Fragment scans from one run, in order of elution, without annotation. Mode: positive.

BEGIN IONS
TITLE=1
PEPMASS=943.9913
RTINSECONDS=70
461.177 10
478.980 9
502.776 9
571.234 9
711.121 11
751.944 9
753.340 10
754.781 10
845.296 9
943.999 100
END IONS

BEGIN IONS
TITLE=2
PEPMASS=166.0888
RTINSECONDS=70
79.059 5
84.963 34
93.075 8
102.972 13
103.057 18
105.048 7
120.084 100
120.984 4
121.085 8
166.087 4
END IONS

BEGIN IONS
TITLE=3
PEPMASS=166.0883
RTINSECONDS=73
74.956 10
79.059 17
84.961 53
88.954 8
91.059 6
93.073 22
103.059 33
108.964 5
120.083 100
121.085 16
END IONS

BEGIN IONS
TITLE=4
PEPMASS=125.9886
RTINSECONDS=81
84.046 9
84.962 100
95.079 8
97.009 20
102.973 18
104.978 5
120.983 15
END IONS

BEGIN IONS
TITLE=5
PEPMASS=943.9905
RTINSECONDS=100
189.044 15
490.662 14
537.199 21
599.694 14
693.666 13
714.303 12
903.274 13
922.016 12
940.028 11
943.990 100
END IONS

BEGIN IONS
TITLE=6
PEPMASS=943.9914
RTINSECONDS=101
121.070 16
426.915 10
470.811 20
541.705 13
621.174 11
664.234 12
669.697 12
735.664 16
837.582 10
943.991 100
END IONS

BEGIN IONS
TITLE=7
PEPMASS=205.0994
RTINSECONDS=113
91.057 30
115.057 32
117.064 20
118.068 100
132.084 37
143.077 49
144.083 69
146.062 69
155.062 33
188.073 47
END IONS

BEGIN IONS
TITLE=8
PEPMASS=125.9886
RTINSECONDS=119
74.978 3
79.001 6
84.962 100
89.945 4
92.992 5
96.995 4
97.012 4
102.952 4
102.971 13
120.982 13
END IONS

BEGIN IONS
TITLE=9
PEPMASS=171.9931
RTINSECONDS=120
82.940 6
84.963 100
88.956 9
102.972 13
109.960 12
117.076 9
122.020 8
126.943 9
130.021 13
140.951 9
END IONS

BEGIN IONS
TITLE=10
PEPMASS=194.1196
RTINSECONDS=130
84.963 16
107.052 88
107.962 7
116.966 4
117.037 4
135.046 100
135.859 4
146.997 4
152.907 5
194.118 45
END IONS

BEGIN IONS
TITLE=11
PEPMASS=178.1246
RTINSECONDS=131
90.951 3
91.057 100
92.061 5
102.951 1
108.955 1
119.051 17
122.022 2
125.971 1
159.026 1
178.125 14
END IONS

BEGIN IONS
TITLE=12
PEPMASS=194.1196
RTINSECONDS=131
91.057 4
95.055 4
107.052 32
107.962 5
108.054 5
125.026 2
135.046 100
136.044 3
175.942 2
194.118 18
END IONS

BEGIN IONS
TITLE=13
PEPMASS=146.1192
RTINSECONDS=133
79.001 10
80.940 12
86.101 9
99.004 6
113.968 6
116.967 8
118.069 16
121.968 100
123.967 24
131.966 10
END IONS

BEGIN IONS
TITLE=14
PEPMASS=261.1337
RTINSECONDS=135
79.058 10
81.071 13
84.048 11
86.099 15
95.083 8
99.048 8
107.067 8
120.081 10
123.083 8
261.134 100
END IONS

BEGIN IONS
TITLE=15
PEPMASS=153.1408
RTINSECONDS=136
78.036 10
81.072 12
90.950 12
95.064 9
96.082 11
111.045 11
115.056 16
117.983 8
123.080 12
153.140 100
END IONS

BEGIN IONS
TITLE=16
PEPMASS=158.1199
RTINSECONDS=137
79.057 4
80.065 2
81.073 18
93.072 15
95.087 100
96.093 3
98.103 4
115.010 3
123.081 4
141.092 11
END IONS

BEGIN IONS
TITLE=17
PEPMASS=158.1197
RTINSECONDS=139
79.057 9
81.071 15
93.072 19
94.080 6
94.949 6
95.088 100
97.015 6
97.068 9
120.086 7
140.110 6
END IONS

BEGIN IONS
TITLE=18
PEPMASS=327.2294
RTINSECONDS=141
83.088 19
93.072 12
95.088 45
109.103 17
136.116 14
140.109 30
154.125 100
157.136 15
168.140 12
171.153 24
END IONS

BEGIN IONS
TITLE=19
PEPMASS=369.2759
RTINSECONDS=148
79.057 17
81.073 28
95.088 22
154.125 52
168.141 35
171.152 21
182.156 100
196.173 45
199.184 14
369.274 14
END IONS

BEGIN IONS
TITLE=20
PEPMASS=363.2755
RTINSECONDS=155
81.072 9
121.015 12
137.011 34
153.005 25
155.022 30
157.000 22
171.016 100
172.019 13
173.016 9
363.276 9
END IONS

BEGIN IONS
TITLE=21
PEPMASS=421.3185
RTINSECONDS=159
125.073 13
208.146 9
209.131 14
275.177 8
292.205 20
293.189 10
302.189 22
376.261 100
377.264 22
394.271 11
END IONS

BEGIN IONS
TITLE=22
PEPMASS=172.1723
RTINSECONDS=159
79.058 11
83.089 10
88.081 29
93.076 25
102.091 18
107.091 9
109.104 29
129.072 12
131.086 12
172.173 100
END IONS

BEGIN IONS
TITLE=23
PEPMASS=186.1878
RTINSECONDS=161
81.074 6
88.079 10
97.103 4
102.094 13
116.110 6
116.974 18
132.979 4
141.069 6
142.163 4
186.188 100
END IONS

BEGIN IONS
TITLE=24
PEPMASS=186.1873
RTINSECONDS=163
81.073 51
88.079 36
91.059 14
102.089 21
116.107 15
116.973 66
117.983 14
129.075 27
167.001 16
186.187 100
END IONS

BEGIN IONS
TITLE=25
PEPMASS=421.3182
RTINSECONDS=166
81.072 11
85.031 15
95.089 13
125.074 13
209.130 15
275.175 8
292.205 18
302.189 21
376.262 100
377.264 13
END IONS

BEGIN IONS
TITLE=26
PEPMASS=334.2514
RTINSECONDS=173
81.073 21
83.089 13
91.057 100
93.074 11
95.089 32
107.088 10
119.087 11
240.270 33
241.272 13
332.331 38
END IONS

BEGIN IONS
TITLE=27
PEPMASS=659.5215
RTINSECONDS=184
79.057 36
81.073 81
83.088 37
91.057 17
93.073 33
95.088 33
109.103 100
155.110 22
173.121 22
184.075 15
END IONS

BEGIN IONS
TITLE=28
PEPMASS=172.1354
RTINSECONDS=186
79.057 31
80.062 15
81.073 100
83.088 26
91.056 26
92.060 10
93.073 23
95.088 58
107.089 12
109.104 68
END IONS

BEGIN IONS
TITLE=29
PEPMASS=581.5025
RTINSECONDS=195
86.100 29
95.088 8
104.108 13
125.002 38
184.076 61
185.078 10
186.078 10
250.183 6
302.246 100
303.250 13
END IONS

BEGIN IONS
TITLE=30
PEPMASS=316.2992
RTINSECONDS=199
88.077 26
91.056 6
116.109 11
145.100 8
233.943 7
235.170 7
256.221 9
256.268 100
257.267 37
293.248 7
END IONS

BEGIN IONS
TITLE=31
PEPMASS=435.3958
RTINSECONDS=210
93.072 11
95.088 13
109.104 9
119.088 11
126.128 8
154.125 100
155.129 21
171.152 35
172.158 8
435.394 7
END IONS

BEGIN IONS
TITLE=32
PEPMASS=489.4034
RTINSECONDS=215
81.074 22
84.085 12
176.981 11
180.144 9
208.178 10
315.140 8
335.331 8
487.289 16
487.385 9
489.406 100
END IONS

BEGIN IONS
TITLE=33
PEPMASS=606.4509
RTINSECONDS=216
83.088 5
86.099 55
95.088 4
98.985 4
104.110 45
105.112 4
125.003 47
184.076 100
185.082 6
606.448 21
END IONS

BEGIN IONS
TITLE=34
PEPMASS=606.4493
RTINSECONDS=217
83.088 4
86.098 52
87.101 4
95.088 7
104.109 42
125.002 49
143.011 3
184.075 100
185.079 8
606.450 12
END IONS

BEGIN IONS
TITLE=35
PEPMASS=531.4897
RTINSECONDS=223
81.073 98
84.082 20
95.088 35
110.064 24
123.119 100
392.352 25
458.402 68
459.405 25
460.414 17
531.491 58
END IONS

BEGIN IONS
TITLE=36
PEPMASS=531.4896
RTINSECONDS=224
81.073 78
82.074 11
84.084 25
95.088 36
110.062 32
123.118 100
392.355 27
458.399 54
460.416 14
531.488 28
END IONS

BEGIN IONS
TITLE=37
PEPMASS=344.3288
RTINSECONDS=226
83.050 10
88.078 17
156.998 8
176.015 8
219.994 9
242.246 8
265.258 7
266.261 8
284.298 100
285.297 40
END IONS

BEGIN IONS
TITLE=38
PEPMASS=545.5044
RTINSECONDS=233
79.054 23
81.072 92
84.084 33
95.089 35
110.061 23
123.119 100
406.366 40
472.422 30
473.417 29
545.507 93
END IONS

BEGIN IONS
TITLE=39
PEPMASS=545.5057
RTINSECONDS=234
79.057 18
81.073 87
84.084 37
95.088 17
110.059 17
121.104 11
123.119 100
470.397 9
472.415 36
545.503 67
END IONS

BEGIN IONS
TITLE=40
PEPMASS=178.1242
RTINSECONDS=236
89.943 11
91.057 100
100.948 7
119.055 18
155.937 14
178.126 27
END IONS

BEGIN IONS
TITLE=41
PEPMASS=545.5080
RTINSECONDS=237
81.072 100
83.087 14
84.083 28
110.063 36
123.120 76
124.124 24
406.364 13
472.416 45
473.413 15
545.506 54
END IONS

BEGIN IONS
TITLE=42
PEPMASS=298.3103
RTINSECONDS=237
81.076 82
83.087 93
86.062 66
88.077 59
102.094 100
118.961 57
183.966 89
186.111 95
281.110 82
291.854 93
END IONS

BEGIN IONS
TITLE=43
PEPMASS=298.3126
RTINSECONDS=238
102.098 14
112.963 8
128.065 14
133.064 8
158.159 14
186.100 12
214.217 10
233.903 20
242.244 8
298.316 100
END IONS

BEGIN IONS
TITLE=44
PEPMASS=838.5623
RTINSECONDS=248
86.099 18
98.984 1
104.109 2
125.003 11
184.075 100
185.078 2
END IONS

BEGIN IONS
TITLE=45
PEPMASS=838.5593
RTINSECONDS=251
79.059 1
86.099 18
87.100 1
91.057 1
93.072 2
125.001 10
143.013 2
184.076 100
185.078 3
792.520 1
END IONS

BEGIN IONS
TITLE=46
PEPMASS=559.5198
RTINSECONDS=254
81.072 83
82.077 14
84.083 20
95.087 32
110.059 19
123.119 100
420.388 22
486.437 30
487.431 28
559.520 87
END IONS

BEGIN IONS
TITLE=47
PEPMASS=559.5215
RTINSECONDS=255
81.073 78
83.089 18
84.084 22
95.088 26
123.120 100
420.381 19
486.430 58
487.432 20
488.446 41
559.521 66
END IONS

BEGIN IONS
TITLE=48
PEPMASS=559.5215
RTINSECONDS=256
81.072 65
84.085 18
95.088 31
109.103 10
123.119 100
420.385 45
486.432 42
487.439 11
488.448 14
559.523 43
END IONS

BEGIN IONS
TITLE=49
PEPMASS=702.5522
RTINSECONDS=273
82.068 13
86.100 23
125.003 20
184.075 70
238.256 21
250.255 100
251.258 16
268.266 8
504.481 7
522.490 6
END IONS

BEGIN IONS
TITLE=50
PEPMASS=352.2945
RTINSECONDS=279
81.061 8
82.070 10
86.099 38
96.085 8
98.986 17
125.003 55
148.089 9
184.077 100
264.269 61
265.272 12
END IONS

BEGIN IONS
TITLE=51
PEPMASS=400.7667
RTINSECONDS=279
86.099 17
98.987 10
125.003 36
143.000 8
181.016 9
184.076 100
208.935 8
255.999 11
260.012 10
264.268 11
END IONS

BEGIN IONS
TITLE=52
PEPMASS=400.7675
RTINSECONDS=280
86.101 33
102.095 29
104.110 14
125.003 37
141.994 15
146.998 14
155.998 14
184.076 100
270.018 13
272.991 13
END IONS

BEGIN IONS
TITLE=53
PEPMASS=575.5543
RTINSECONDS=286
81.073 66
93.072 12
95.087 16
123.119 100
124.120 12
500.450 23
502.463 22
503.470 20
573.530 14
575.555 60
END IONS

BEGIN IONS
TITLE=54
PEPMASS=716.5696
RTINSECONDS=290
81.071 11
82.067 11
86.099 33
125.002 22
184.075 100
252.273 17
264.270 88
265.272 22
282.281 10
507.495 7
END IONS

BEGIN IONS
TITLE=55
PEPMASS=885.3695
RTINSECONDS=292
83.052 15
91.056 66
92.061 5
119.088 100
120.091 12
184.075 7
377.054 9
767.291 12
807.324 6
885.368 20
END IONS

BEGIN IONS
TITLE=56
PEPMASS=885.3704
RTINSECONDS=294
83.052 10
91.057 63
119.087 100
120.091 12
184.073 5
377.056 9
689.239 6
767.290 9
807.320 5
885.371 14
END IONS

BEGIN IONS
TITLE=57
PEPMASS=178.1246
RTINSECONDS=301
79.056 13
91.056 100
99.019 5
119.049 23
137.092 12
148.087 23
END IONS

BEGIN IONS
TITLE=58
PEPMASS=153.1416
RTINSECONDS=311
92.904 16
96.082 7
107.048 9
111.098 18
153.140 100
END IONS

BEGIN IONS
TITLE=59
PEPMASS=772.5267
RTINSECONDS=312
79.057 6
81.073 3
86.099 26
91.058 5
93.071 5
95.088 3
125.001 19
184.075 100
185.081 10
385.277 9
END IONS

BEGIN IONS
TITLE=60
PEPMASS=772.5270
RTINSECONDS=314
81.072 4
86.099 22
91.056 3
93.073 5
105.073 2
125.002 19
143.006 2
184.076 100
185.080 5
385.275 4
END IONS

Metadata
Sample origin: Mus musculus
Mass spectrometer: maXis
Material: ear tissue
Title: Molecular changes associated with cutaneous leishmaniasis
